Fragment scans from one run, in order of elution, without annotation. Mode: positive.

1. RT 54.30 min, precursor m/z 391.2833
x <- c(391.2795, 293.3030, 149.0231, 95.0854)
i <- c(373, 999, 238, 25)

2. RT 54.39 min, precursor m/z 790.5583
x <- c(731.4968, 607.5020, 605.5476, 589.2380, 585.5274, 561.2185, 555.1397, 547.8593, 256.3221, 224.8079, 218.1665, 186.0779, 185.0765, 184.0728, 164.1774, 146.9813, 113.1219, 101.9971, 98.0833, 93.1310, 92.0764)
i <- c(274, 228, 60, 34, 59, 29, 36, 31, 30, 30, 26, 128, 198, 999, 24, 171, 26, 26, 29, 25, 32)

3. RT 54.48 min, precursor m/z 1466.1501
x <- c(1406.1698, 953.8193, 943.8243, 889.6608, 887.8179, 886.7264, 791.8221, 774.7130, 762.7917, 761.5681, 760.6321, 745.4539, 707.3070, 706.5865, 705.8017, 704.6331)
i <- c(63, 70, 428, 58, 123, 65, 42, 438, 287, 139, 725, 25, 50, 999, 213, 105)

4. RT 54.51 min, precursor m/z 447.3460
x <- c(437.4370, 429.3397, 401.4083, 309.2005, 307.2085, 305.3574, 289.1406, 288.2815, 285.2897, 141.1769)
i <- c(39, 377, 41, 121, 120, 258, 999, 39, 183, 300)

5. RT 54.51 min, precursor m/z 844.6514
x <- c(827.6797, 826.6658, 814.4624, 786.3882, 785.6516, 784.8612, 783.6172, 703.7869, 661.7958, 659.7439, 640.0121, 617.6338, 588.5957, 587.0956, 578.6742, 562.2654, 505.4640, 504.3389, 478.4047, 465.4055, 464.5054, 184.1015)
i <- c(27, 42, 25, 43, 999, 141, 36, 64, 54, 56, 29, 29, 47, 65, 31, 61, 46, 36, 33, 28, 60, 205)

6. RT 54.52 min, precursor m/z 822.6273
x <- c(639.4398, 186.0775, 185.0768, 184.0731, 124.9998)
i <- c(130, 73, 197, 999, 28)

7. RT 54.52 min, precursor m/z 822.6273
x <- c(794.4153, 764.6057, 763.5127, 667.3060, 642.6298, 640.4698, 639.5490, 630.8123, 566.2839, 553.4049, 481.7526, 449.1200, 184.1440)
i <- c(24, 106, 490, 20, 25, 162, 999, 32, 66, 28, 26, 23, 114)

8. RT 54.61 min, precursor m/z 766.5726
x <- c(707.5270, 668.5332, 625.6868, 484.3040, 184.0252)
i <- c(999, 284, 34, 22, 167)

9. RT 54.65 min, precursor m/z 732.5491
x <- c(634.5316, 613.5742, 612.8007, 610.0249, 608.6364, 607.6457, 587.6718, 586.7384, 549.4358, 494.2120, 292.3235, 185.0618, 184.1303)
i <- c(51, 189, 115, 78, 999, 426, 146, 445, 98, 206, 235, 81, 352)

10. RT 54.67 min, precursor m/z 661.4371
x <- c(643.4224, 641.3001, 607.1631, 605.4156, 586.5735, 375.2049, 371.3642, 320.3733, 206.1206, 167.1306)
i <- c(272, 208, 348, 999, 87, 300, 326, 313, 322, 102)

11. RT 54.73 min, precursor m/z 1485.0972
x <- c(1482.5653, 1456.7628, 1424.3241, 1314.2761, 1131.5712, 827.8138, 785.2028, 783.7096, 782.7177, 768.6855, 767.6765, 762.5074, 744.8564, 742.3887, 732.7598, 725.5845, 718.7664, 717.9933, 697.5475, 692.5198, 667.3110, 505.4538)
i <- c(133, 89, 102, 62, 72, 76, 83, 102, 95, 999, 107, 75, 150, 129, 101, 184, 421, 137, 76, 265, 67, 47)

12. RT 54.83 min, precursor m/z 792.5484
x <- c(733.5583, 651.5585, 607.6398, 184.0476)
i <- c(216, 999, 20, 135)

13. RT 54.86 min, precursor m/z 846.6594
x <- c(834.8486, 827.8706, 811.0275, 787.5056, 786.0933, 744.9417, 723.4504, 705.4425, 664.4051, 663.4846, 621.3813, 578.3433, 564.4028, 562.2703, 505.2933, 475.3141, 466.2627)
i <- c(121, 402, 112, 921, 103, 167, 378, 268, 593, 680, 248, 151, 999, 220, 234, 243, 340)

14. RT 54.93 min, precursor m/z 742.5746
x <- c(725.6602, 723.8990, 699.3817, 619.6179, 457.2877, 291.1899, 184.1141)
i <- c(48, 306, 139, 91, 138, 323, 999)

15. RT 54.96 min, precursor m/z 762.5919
x <- c(385.3048, 378.2733, 186.0330, 184.9922, 184.0095)
i <- c(51, 93, 103, 303, 999)

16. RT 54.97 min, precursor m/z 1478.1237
x <- c(1419.2212, 969.8123, 943.6963, 901.7908, 803.7528, 800.6974, 786.6821, 774.7576, 761.7479, 760.6410, 744.8112, 734.7760, 732.6931, 719.5698, 718.6129, 706.6838, 692.5889)
i <- c(107, 22, 73, 38, 27, 40, 153, 146, 44, 916, 30, 20, 118, 30, 999, 25, 218)

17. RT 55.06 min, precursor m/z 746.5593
x <- c(704.5983, 703.4990, 688.9004, 686.1774, 649.5942, 622.7797, 606.5172, 605.5677, 604.6595, 603.7327, 503.4397, 386.1356, 187.1170, 186.0356, 185.0247, 184.1060)
i <- c(93, 81, 25, 46, 69, 32, 103, 999, 75, 143, 28, 45, 34, 46, 146, 981)

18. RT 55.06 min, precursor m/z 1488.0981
x <- c(1417.9781, 1356.2584, 1298.3717, 1139.0344, 961.0928, 940.0730, 768.7806, 698.0692, 603.5336, 450.3405, 401.7479, 394.9144, 265.2519, 236.8071, 184.0730, 161.0948, 106.8636)
i <- c(59, 47, 103, 51, 43, 50, 58, 47, 999, 45, 43, 40, 118, 43, 705, 39, 53)

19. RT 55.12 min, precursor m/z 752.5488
x <- c(738.8772, 654.9275, 629.6028, 628.6885, 627.6083, 611.5989, 606.5242, 564.9725, 455.2772, 333.0380, 327.3349)
i <- c(999, 514, 650, 525, 300, 852, 381, 406, 342, 231, 335)

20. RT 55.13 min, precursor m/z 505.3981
x <- c(446.2749, 426.0161, 354.1737, 297.3224, 290.7936, 261.2529, 231.9471, 213.8884, 186.8311, 163.0137, 139.1710, 108.0442)
i <- c(999, 147, 155, 164, 151, 175, 157, 145, 153, 283, 169, 393)

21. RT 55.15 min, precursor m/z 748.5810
x <- c(729.6674, 727.8280, 716.7063, 705.2428, 704.4835, 651.5923, 650.6077, 628.6276, 625.4993, 603.6275, 465.3445, 441.3411, 184.0510)
i <- c(22, 46, 21, 35, 32, 64, 571, 28, 999, 113, 41, 24, 232)

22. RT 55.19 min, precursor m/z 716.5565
x <- c(716.5612, 672.8390, 669.8459, 660.4504, 652.8569, 464.0263, 451.3076, 395.3366, 377.1981, 376.2081, 375.4390, 345.0192, 255.0604, 184.0529)
i <- c(999, 187, 110, 192, 71, 103, 100, 429, 73, 200, 119, 143, 49, 852)

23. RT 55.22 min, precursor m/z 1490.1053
x <- c(1404.2346, 1297.0649, 1277.3577, 1192.3633, 1192.1785, 1109.7324, 1093.6096, 1071.6119, 676.9994, 605.5434, 604.5381, 603.5282, 561.7834, 500.3671, 366.7621, 265.2513, 251.1454, 209.8166, 201.1693, 184.0728, 124.9998, 98.9142)
i <- c(39, 102, 34, 34, 33, 33, 37, 41, 32, 130, 239, 223, 32, 32, 33, 42, 35, 32, 33, 999, 54, 30)

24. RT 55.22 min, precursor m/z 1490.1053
x <- c(969.7240, 786.7352, 760.6159, 746.6128, 745.5947, 744.5389, 730.5644, 605.5399, 604.5696, 603.5698)
i <- c(23, 38, 96, 401, 756, 508, 89, 519, 999, 690)

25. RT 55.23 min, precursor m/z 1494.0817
x <- c(966.8335, 787.7111, 786.6963, 774.6382, 768.6091, 762.6725, 761.6731, 760.6195, 750.5308, 748.7023, 746.7480, 744.6508, 734.6272, 733.6780, 732.7205, 726.6526, 707.6412, 706.6301, 627.5713, 609.6920, 603.5752, 364.2389)
i <- c(95, 209, 127, 183, 381, 80, 420, 819, 862, 144, 100, 815, 674, 534, 540, 217, 222, 156, 355, 81, 999, 205)

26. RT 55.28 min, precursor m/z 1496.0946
x <- c(944.7950, 776.7255, 775.7263, 769.6758, 763.7728, 762.6559, 761.6040, 760.6680, 752.7477, 750.6319, 749.6503, 748.6352, 745.6381, 744.4979, 736.6321, 735.6705, 734.6387, 733.6912, 707.8845, 628.6057, 605.6631, 604.5941)
i <- c(114, 154, 160, 171, 144, 341, 999, 909, 148, 153, 125, 219, 161, 200, 141, 994, 930, 171, 118, 124, 144, 148)

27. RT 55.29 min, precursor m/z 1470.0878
x <- c(1437.2144, 1411.2931, 1185.5693, 991.1237, 919.7120, 788.7897, 764.8566, 763.8206, 762.8324, 761.7223, 752.6163, 744.4556, 735.8212, 726.5560, 725.4918, 719.5582, 710.7054, 708.7189, 707.6658, 603.5425, 389.1815, 364.3146)
i <- c(225, 240, 222, 183, 159, 175, 297, 360, 450, 540, 350, 999, 539, 340, 156, 354, 266, 317, 324, 382, 151, 223)

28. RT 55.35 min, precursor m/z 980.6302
x <- c(973.1149, 967.1628, 962.9768, 943.9747, 921.6285, 920.4874, 813.2056, 811.7579, 806.3354, 757.6296, 684.2999, 576.8152, 464.4453, 425.3169, 358.3919, 311.3192)
i <- c(470, 999, 545, 346, 244, 265, 256, 642, 210, 592, 444, 457, 177, 475, 306, 263)

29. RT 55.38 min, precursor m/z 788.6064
x <- c(185.9856, 185.0015, 183.9782)
i <- c(106, 282, 999)

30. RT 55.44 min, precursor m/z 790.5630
x <- c(747.5768, 731.5934, 667.5863, 649.5684, 605.6004, 186.0921, 185.0990, 184.0562)
i <- c(939, 160, 75, 999, 753, 31, 21, 72)

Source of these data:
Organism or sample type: Homo sapiens
MS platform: LTQ Orbitrap Velos
Treatment: pandemic H1N1 influenza virus (Cal04)
Strain: Calu-3
Method: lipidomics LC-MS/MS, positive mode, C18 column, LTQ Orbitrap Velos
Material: cultured lung cells, lipid extract
Time: 0 h
Extract: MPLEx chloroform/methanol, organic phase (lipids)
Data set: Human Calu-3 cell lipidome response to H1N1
